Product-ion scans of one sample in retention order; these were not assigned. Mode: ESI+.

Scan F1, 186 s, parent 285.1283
mz,intensity
285.129,100
283.153,15
146.097,11
233.119,11
163.112,10
157.086,9
239.230,9
243.230,9
268.057,9
168.075,8
234.848,8
275.085,8
283.102,8
171.131,8
247.100,8
283.246,7
268.167,7
100.955,7

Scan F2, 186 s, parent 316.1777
mz,intensity
306.153,100
171.066,94
146.095,92
286.194,89
293.056,88
284.171,82
159.068,71
221.146,71
149.996,69
208.956,65
250.107,63
152.075,62
255.035,62
301.141,62
207.159,60
279.144,60
301.167,57
157.019,52

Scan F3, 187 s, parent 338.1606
mz,intensity
338.161,100
131.931,27
187.088,23
293.196,22
319.168,22
224.086,22
189.091,20
274.178,20
282.091,18
320.188,18
168.047,17
217.899,17
188.102,17
272.132,17
96.952,16
125.148,15
283.178,15
321.136,15

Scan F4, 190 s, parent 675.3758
mz,intensity
675.384,100
199.097,64
673.340,54
327.156,51
672.359,48
626.746,47
666.907,46
234.132,45
616.287,43
670.618,43
571.803,40
310.196,39
332.181,39
402.240,39
153.056,38
612.276,38
143.120,38
212.094,38

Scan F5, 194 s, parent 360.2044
mz,intensity
227.181,100
309.222,86
358.286,77
158.977,55
197.109,55
228.179,55
319.100,55
285.158,54
305.158,54
351.198,53
192.023,52
217.104,52
199.180,48
221.107,48
294.124,48
245.191,47
357.706,47
173.082,46

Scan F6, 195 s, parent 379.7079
mz,intensity
247.144,100
248.139,94
219.145,86
371.211,77
241.133,76
188.094,69
278.094,69
313.084,69
355.192,69
208.101,68
205.093,67
252.135,67
307.119,65
329.179,65
120.079,64
157.024,63
162.972,60
372.407,60

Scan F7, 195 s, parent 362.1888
mz,intensity
362.190,100
242.089,17
156.107,15
360.172,15
326.045,14
199.100,14
360.686,13
117.067,13
167.065,12
261.141,12
120.075,12
249.116,12
360.255,11
337.654,11
168.073,11
221.146,11
273.144,11
306.753,11

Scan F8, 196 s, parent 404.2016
mz,intensity
404.201,100
272.145,10
341.707,10
150.106,8
380.174,8
243.128,7
133.085,7
228.114,7
296.162,7
313.708,7
358.162,6
230.114,6
273.148,6
291.073,6
389.125,6
95.083,6
274.119,6
397.909,6

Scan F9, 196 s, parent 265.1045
mz,intensity
219.097,100
227.060,88
156.052,75
165.134,75
209.105,75
241.115,75
120.082,74
217.084,74
217.142,74
205.130,69
162.006,66
190.124,66
263.081,66
111.117,63
159.043,63
175.043,60
193.133,60
173.055,58

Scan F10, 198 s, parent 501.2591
mz,intensity
501.259,100
490.261,33
493.669,25
498.756,22
488.280,21
495.440,21
431.953,18
301.197,17
422.843,17
498.250,16
495.878,16
419.241,15
499.205,15
499.264,15
415.127,15
239.153,15
340.215,14
277.089,14

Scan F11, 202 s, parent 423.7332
mz,intensity
210.120,100
415.277,94
421.743,91
217.124,89
232.032,88
243.118,82
404.735,82
303.138,79
258.121,73
316.084,71
403.243,71
233.164,70
136.071,68
269.332,67
375.181,67
103.037,65
153.056,65
185.165,65

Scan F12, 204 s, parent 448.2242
mz,intensity
448.225,100
428.230,7
298.210,7
208.094,6
244.075,6
393.203,6
416.252,6
385.119,6
400.877,6
177.122,5
227.976,5
111.046,5
389.176,5
274.139,5
404.291,5
440.245,5
225.076,5
437.235,5

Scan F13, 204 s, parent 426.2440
mz,intensity
254.146,100
166.087,97
110.079,84
377.753,84
329.121,82
118.968,80
120.082,80
417.222,80
415.209,79
133.083,77
229.089,77
130.067,75
263.132,75
153.078,74
146.083,72
252.122,72
329.186,70
423.748,69

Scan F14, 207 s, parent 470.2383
mz,intensity
470.240,100
252.119,19
188.100,17
459.263,12
318.676,12
445.245,11
462.797,11
291.121,11
392.091,10
465.554,10
143.120,9
300.183,9
467.262,8
440.863,7
461.770,7
289.151,7
460.244,7
187.107,7

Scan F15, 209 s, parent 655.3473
mz,intensity
655.351,100
653.326,38
653.333,27
653.823,27
608.290,22
652.848,21
650.326,18
561.154,16
651.618,16
481.243,15
644.356,15
521.063,15
110.069,15
258.146,15
594.303,14
627.520,14
632.010,14
540.236,14

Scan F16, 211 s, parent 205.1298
mz,intensity
205.130,100
178.119,69
163.950,18
125.982,14
170.975,12
143.993,12
139.164,11
160.076,11
173.056,10
104.040,8
169.205,8

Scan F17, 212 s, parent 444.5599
mz,intensity
217.107,100
442.998,95
234.154,85
416.703,80
434.232,79
199.095,77
442.386,77
438.239,76
292.083,74
305.160,73
353.058,71
393.202,70
130.049,67
268.047,62
426.211,62
261.123,61
361.186,55
230.136,53

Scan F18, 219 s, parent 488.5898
mz,intensity
488.589,100
486.923,34
481.259,17
486.583,15
481.921,12
464.992,9
252.130,8
343.180,8
357.849,8
252.283,8
319.003,8
299.156,7
429.871,7
306.157,7
445.237,7
459.233,7
239.160,6
327.149,6

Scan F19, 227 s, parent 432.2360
mz,intensity
293.213,100
432.239,75
307.165,48
294.220,35
166.087,30
107.049,29
131.045,28
370.098,28
211.840,27
203.074,27
275.135,27
151.117,26
366.230,26
258.150,24
185.052,23
155.105,22
198.152,22
311.238,22

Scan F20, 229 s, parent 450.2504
mz,intensity
293.209,100
448.226,40
300.110,28
261.187,27
251.131,24
432.247,23
346.080,21
282.285,21
447.503,21
191.142,20
294.219,20
448.286,20
161.140,19
267.168,19
325.186,19
366.203,19
446.922,19
211.142,19

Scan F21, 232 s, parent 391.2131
mz,intensity
389.252,100
391.211,99
373.160,63
377.324,54
319.210,50
347.092,47
243.125,45
249.069,45
371.148,43
330.202,42
352.124,39
389.155,37
309.138,35
359.130,35
341.207,34
244.057,32
257.121,28
212.011,27

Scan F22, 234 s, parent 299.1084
mz,intensity
299.111,100
257.255,32
202.105,26
233.152,26
258.076,25
281.176,25
297.238,25
268.171,23
281.109,21
195.884,21
243.106,20
170.084,20
80.977,19
225.034,19
211.061,18
179.010,18
265.096,18
171.994,17

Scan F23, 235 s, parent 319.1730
mz,intensity
276.090,100
129.021,73
193.086,73
317.200,66
205.096,55
260.126,53
208.117,42
317.133,23

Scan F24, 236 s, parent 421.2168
mz,intensity
326.070,100
377.946,74
240.130,73
110.073,71
315.094,71
202.063,68
374.202,64
402.209,61
221.084,59
205.090,58
268.148,58
213.131,55
277.146,55
402.236,55
419.238,52
281.076,50
351.216,50
298.052,48

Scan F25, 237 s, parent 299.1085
mz,intensity
299.111,100
211.055,11
297.241,10
279.160,9
258.076,9
252.780,9
211.898,9
227.108,8
289.182,8
174.869,8
297.173,8
239.229,8
256.078,8
187.058,8
279.080,8
250.148,7
189.179,7
250.094,7

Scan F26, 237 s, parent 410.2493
mz,intensity
393.238,100
407.191,86
94.063,70
181.050,63
295.111,55
367.160,54
120.086,53
135.074,53
185.154,51
391.205,51
249.069,50
303.031,50
313.144,50
407.223,50
408.709,45
335.846,43
217.104,42
237.107,42

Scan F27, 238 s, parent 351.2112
mz,intensity
351.211,100
349.200,23
333.355,17
200.129,13
260.136,13
301.242,12
331.142,12
333.198,12
123.009,11
221.155,10
274.739,10
152.109,9
299.211,9
335.098,9
307.988,9
276.156,8
283.155,8
311.189,8

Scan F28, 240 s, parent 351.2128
mz,intensity
351.212,100
199.140,13
343.158,12
348.220,11
286.359,11
167.104,10
181.120,10
153.029,10
253.150,9
339.228,9
320.096,9
290.137,8
287.789,7
179.956,7
349.209,7
211.128,7
320.772,7
251.068,6

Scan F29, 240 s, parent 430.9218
mz,intensity
414.228,100
311.210,99
310.122,76
428.199,74
127.037,71
165.129,69
183.062,69
350.120,66
229.143,64
133.065,63
299.113,63
413.191,63
292.889,60
181.053,59
236.122,59
428.321,59
113.045,57
119.044,57

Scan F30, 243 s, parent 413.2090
mz,intensity
413.212,100
383.211,89
411.220,66
212.077,64
181.037,61
355.230,61
357.172,58
411.179,58
224.113,57
231.139,55
375.263,55
394.269,55
395.163,54
395.226,50
349.179,49
217.157,46
396.271,46
411.284,45

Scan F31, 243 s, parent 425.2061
mz,intensity
425.211,100
423.219,45
423.258,43
295.357,38
299.108,31
348.094,31
123.040,31
151.112,30
225.169,30
359.119,29
118.086,27
275.207,27
215.032,26
383.219,25
409.232,25
423.163,24
245.130,23
165.057,23

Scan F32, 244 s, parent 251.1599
mz,intensity
251.161,100
207.142,12
159.117,10
109.102,9
206.083,9
249.097,9
224.092,8
203.023,8
231.054,7
179.077,7
195.032,6
249.151,6
213.038,2
133.065,2

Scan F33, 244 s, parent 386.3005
mz,intensity
160.111,100
366.306,100
384.215,96
212.077,94
134.054,92
148.190,92
178.071,90
326.185,90
97.964,88
280.159,87
382.269,87
233.076,85
160.129,83
384.193,83
191.061,81
227.178,81
234.083,75
344.198,75

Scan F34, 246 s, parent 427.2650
mz,intensity
427.264,100
425.211,37
374.669,35
378.101,31
425.246,31
424.179,27
253.100,27
425.299,27
417.125,26
365.217,25
268.171,25
354.180,24
373.137,24
179.063,23
235.065,23
168.070,22
384.073,22
272.100,22

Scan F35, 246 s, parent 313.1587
mz,intensity
309.663,100
256.021,94
158.955,88
125.099,85
200.984,81
293.181,81
149.057,79
258.185,77
143.106,71
199.137,71
281.159,71
169.106,67
206.941,63
234.153,62
156.102,60
123.079,58
176.862,58
210.068,58

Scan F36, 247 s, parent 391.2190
mz,intensity
389.195,100
374.222,81
231.121,56
169.120,55
109.065,53
227.129,50
373.221,49
293.203,46
389.243,45
182.188,44
319.100,44
354.998,42
156.080,41
255.067,37
327.113,37
277.133,35
230.120,33
307.185,33

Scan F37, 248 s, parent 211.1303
mz,intensity
211.129,100
209.169,33
206.126,31
119.081,30
177.130,30
131.091,28
133.102,28
109.069,28
164.077,27
95.045,24
135.116,23
154.124,23
209.120,23
179.141,22
155.141,20
153.115,19
122.945,18
209.074,16

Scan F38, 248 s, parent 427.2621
mz,intensity
427.265,100
425.270,48
169.013,27
183.922,27
277.202,27
425.207,26
410.200,24
170.983,23
210.120,23
424.281,23
338.895,22
210.100,21
227.054,21
351.217,21
261.139,20
372.231,20
309.212,18
291.118,18

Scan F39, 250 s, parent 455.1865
mz,intensity
455.189,100
413.252,52
453.189,46
81.044,37
418.822,37
133.030,34
267.155,34
410.844,34
205.090,31
225.115,28
321.204,28
371.182,28
216.111,27
287.117,27
385.193,27
453.237,27
237.107,27
437.243,27

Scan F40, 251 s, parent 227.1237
mz,intensity
227.124,100
125.088,13
113.978,12
141.070,11
209.206,11
187.916,10
214.091,10
185.092,10
78.885,10
145.926,9
143.995,9
156.979,9
158.975,9
225.107,9
135.111,8
155.108,8
160.199,8
206.080,8

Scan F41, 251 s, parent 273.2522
mz,intensity
212.196,100
273.251,87
215.023,30
223.077,30
160.063,27
217.080,27
211.168,27
222.777,25
217.984,24
125.090,24
226.221,23
213.203,22
166.069,22
175.143,22
105.035,21
95.081,20
155.136,18
140.008,18

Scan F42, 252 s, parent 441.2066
mz,intensity
441.207,100
243.158,15
358.128,15
439.229,14
326.131,13
225.112,13
366.249,11
409.160,11
405.324,11
438.251,11
351.112,11
428.172,10
269.878,10
236.161,9
375.173,9
389.176,9
226.017,8
285.972,8

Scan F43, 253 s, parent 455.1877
mz,intensity
455.188,100
439.819,26
453.200,26
223.202,22
452.250,21
251.112,18
266.082,18
342.937,17
388.866,17
453.267,17
213.046,17
453.241,17
300.162,16
249.116,16
439.272,16
227.051,15
267.200,15
293.176,14

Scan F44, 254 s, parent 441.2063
mz,intensity
441.206,100
311.347,9
227.108,8
237.154,8
223.148,8
409.212,8
385.713,8
159.113,8
367.068,7
397.191,7
336.236,7
110.069,7
174.144,7
397.128,7
439.254,7
439.220,7
192.072,7
366.893,7

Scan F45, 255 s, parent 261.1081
mz,intensity
261.111,100
245.159,14
225.146,10
231.088,8
198.183,8
156.018,7
241.112,7
240.115,7
203.032,6
162.006,6
177.090,6
127.961,6
195.110,6
214.141,6
201.874,6
221.072,6
241.016,6
134.105,5

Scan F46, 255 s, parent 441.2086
mz,intensity
441.206,100
313.828,16
258.796,15
415.157,14
346.429,14
345.211,13
424.192,13
131.070,13
403.224,13
409.442,13
428.173,13
238.130,12
197.084,12
217.847,11
382.060,11
352.128,11
407.210,11
196.032,11

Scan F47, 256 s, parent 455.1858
mz,intensity
455.188,100
453.215,13
359.871,10
291.121,10
328.147,9
379.190,9
147.117,9
281.076,8
453.172,8
312.064,8
145.065,8
368.126,7
381.321,7
121.061,7
126.036,7
135.040,6
452.266,6
279.081,6

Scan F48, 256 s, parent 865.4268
mz,intensity
865.426,100
147.905,34
807.571,30
863.558,29
862.921,28
816.117,27
172.104,25
862.670,25
295.101,24
189.097,23
842.435,23
154.050,22
191.020,22
470.148,22
829.018,22
556.281,21
825.995,21
861.332,21

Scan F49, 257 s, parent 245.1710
mz,intensity
229.128,100
97.101,68
142.157,64
135.056,62
117.054,60
230.129,60
123.113,57
143.070,52
226.183,48
245.169,44

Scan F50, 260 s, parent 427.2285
mz,intensity
427.233,100
425.249,49
231.124,27
259.161,24
161.980,23
311.305,21
339.016,20
141.087,19
381.243,19
410.276,19
265.135,17
425.344,17
425.216,16
398.712,16
251.093,15
325.201,15
337.412,15
221.276,14

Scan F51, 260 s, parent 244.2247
mz,intensity
244.227,100
121.006,50
206.209,47
226.182,40
95.081,39
187.003,36
222.109,36
104.074,35
179.039,31
203.128,30
105.065,28
130.008,28
183.062,24
191.141,23
221.072,22
143.101,16
208.171,15
149.151,13

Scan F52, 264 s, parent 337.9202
mz,intensity
278.210,100
294.257,100
296.922,82
238.062,65
335.146,64
318.204,62
295.179,56
156.092,55
291.165,55
292.906,55
246.028,49
293.179,45
335.204,35
306.702,9

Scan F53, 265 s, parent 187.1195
mz,intensity
187.120,100
125.985,32
163.115,24
185.102,19
129.089,19
163.944,15
141.094,13
89.901,12
132.966,12
139.127,12
143.995,11
185.060,11
121.842,10
145.927,10
119.085,8
150.133,8
164.108,7
121.050,4

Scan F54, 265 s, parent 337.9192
mz,intensity
337.924,100
188.151,65
118.056,64
335.183,62
336.262,60
317.211,58
256.942,51
297.263,51
278.164,50
269.124,49
198.800,46
289.135,45
335.219,45
295.125,41
319.192,31
326.383,11

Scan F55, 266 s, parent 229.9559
mz,intensity
206.940,100
188.925,75
208.939,70
141.968,54
127.115,53
76.883,46
228.201,45
213.149,41
190.934,39
201.159,39
216.931,39
229.958,38
188.126,37
218.930,37
200.967,35
214.158,35
203.035,35
149.129,34

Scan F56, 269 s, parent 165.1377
mz,intensity
138.129,100
111.119,79
93.070,22
126.954,21
107.060,20
138.091,19
125.986,19
119.081,17
141.002,17
105.063,16
139.127,16
165.137,16
120.073,15
96.080,14
110.058,13
112.118,13

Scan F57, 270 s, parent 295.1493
mz,intensity
295.149,100
121.102,31
171.035,31
259.966,30
229.900,28
175.046,28
186.030,28
91.055,27
248.946,26
239.124,26
278.160,25
191.045,24
195.018,24
257.098,22
211.064,21
208.093,18
293.216,17
253.182,17

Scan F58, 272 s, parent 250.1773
mz,intensity
250.174,100
228.107,28
209.059,24
110.931,22
211.050,22
231.136,19
233.107,19
241.090,19
237.040,18
248.109,18
127.070,16
192.103,16
232.081,16
149.057,16
154.992,14
188.121,11
233.992,9
233.028,8

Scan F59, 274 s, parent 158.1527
mz,intensity
158.154,100
141.960,25

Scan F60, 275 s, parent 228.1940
mz,intensity
175.148,100
193.154,77
211.170,59
204.096,39
123.117,36
141.087,36
209.203,36
111.115,34
195.082,34
207.942,33
198.130,32
133.101,30
149.127,30
191.144,30
140.950,29
141.108,28
155.107,28
226.115,28

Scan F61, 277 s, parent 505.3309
mz,intensity
505.337,100
503.223,17
491.302,16
206.155,16
130.051,15
260.075,15
408.947,15
143.101,14
167.161,14
336.999,14
305.006,13
219.126,13
489.684,13
444.196,12
487.067,12
275.003,12
431.275,12
137.059,11

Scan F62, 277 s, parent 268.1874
mz,intensity
268.191,100
151.146,45
109.040,44
263.165,42
153.066,41
78.074,36
266.139,34
244.953,33
245.059,32
250.091,31
216.948,30
197.103,29
171.142,27
266.170,22
209.111,21
250.173,16
266.203,12

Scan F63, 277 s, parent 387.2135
mz,intensity
387.218,100
361.170,44
354.057,38
379.155,35
122.031,33
225.034,32
161.871,29
261.206,28
368.110,28
384.276,27
84.051,26
168.091,26
121.996,24
271.184,24
385.225,24
358.207,23
294.172,21
323.076,21

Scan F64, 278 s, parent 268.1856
mz,intensity
229.215,100
125.028,85
155.106,77
250.183,68
200.961,63
206.947,62
215.175,62
224.968,60
221.024,57
189.162,55
135.111,54
249.135,52
182.104,51
115.116,49
250.025,49
217.203,37
100.865,31

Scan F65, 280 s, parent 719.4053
mz,intensity
717.599,100
105.069,83
716.954,83
205.084,80
181.055,75
636.847,74
207.093,71
204.039,70
228.135,68
447.208,68
442.227,65
717.343,65
563.953,62
673.378,62
217.074,61
275.099,61
685.424,58
385.162,57

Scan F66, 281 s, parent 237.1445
mz,intensity
235.130,100
218.208,36
195.105,31
221.042,30
167.101,23
221.010,19
128.964,19
218.002,19
204.256,16
143.969,9

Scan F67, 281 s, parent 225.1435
mz,intensity
211.163,100
150.108,69
223.095,60
141.965,58
201.079,58
165.096,57
223.130,54
148.848,52
185.095,52
193.149,52
143.988,43
99.967,40
175.143,40
182.985,37
183.970,37
158.967,31
145.139,23

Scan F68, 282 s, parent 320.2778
mz,intensity
320.273,100
302.269,35
249.220,20
191.037,19
145.105,18
303.269,17
262.952,17
147.080,15
283.175,14
284.250,13
303.228,13
248.234,13
273.187,12
305.130,12
301.819,12
206.120,11
208.939,10
278.802,10

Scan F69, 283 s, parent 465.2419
mz,intensity
465.245,100
300.103,33
416.175,32
298.740,31
277.096,31
353.245,31
454.180,30
291.162,28
403.199,28
427.296,28
345.777,26
134.070,25
400.156,25
272.720,24
109.044,24
245.133,24
448.282,23
463.268,23

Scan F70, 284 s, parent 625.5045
mz,intensity
324.252,100
302.266,48
325.255,48
541.962,33
610.663,32
211.142,31
413.823,31
379.221,31
486.158,31
163.051,29
303.264,28
297.242,27
321.193,27
381.184,27
623.390,27
344.213,25
519.261,25
309.159,25

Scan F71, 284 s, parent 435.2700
mz,intensity
435.275,100
417.219,75
355.954,49
433.255,48
411.712,47
357.153,43
378.233,40
335.157,39
406.218,39
363.808,38
394.198,37
432.135,37
254.133,33
336.802,32
241.081,30
407.085,25
384.167,21
319.718,12

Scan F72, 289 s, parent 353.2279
mz,intensity
353.228,100
335.226,12
110.073,11
107.082,10
245.102,10
351.218,10
324.175,8
337.865,8
351.194,8
295.172,8
185.038,7
317.140,7
318.204,7
214.857,7
270.955,7
328.157,7
306.209,7
329.096,7

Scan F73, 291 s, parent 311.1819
mz,intensity
311.183,100
309.159,29
223.101,26
241.205,25
278.253,22
129.073,21
143.001,21
109.098,18
193.080,18
279.237,18
277.225,17
304.158,17
149.127,16
189.168,16
292.208,16
309.197,16
254.145,15
282.957,12

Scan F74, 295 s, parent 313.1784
mz,intensity
313.180,100
121.098,23
311.222,21
155.107,18
279.240,17
292.138,17
79.014,16
143.103,16
194.138,16
277.235,16
279.207,16
121.037,16
303.183,15
149.054,15
171.103,15
203.929,14
311.181,14
270.817,14

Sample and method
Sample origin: Homo sapiens
Instrument: maXis
Study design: Skin swab samples were collected from 17 facial spots of one volunteer every day for 10 days to map the skin surface chemistry over time. Beauty products used by the subject were also analysed to relate skin molecules to product exposure.
Preparation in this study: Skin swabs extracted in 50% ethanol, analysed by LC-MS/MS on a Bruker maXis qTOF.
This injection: material: facial skin swab; time: day 2
Dataset: 3D molecular analysis of skin surface Time Course -man-Face. MS/MS Data
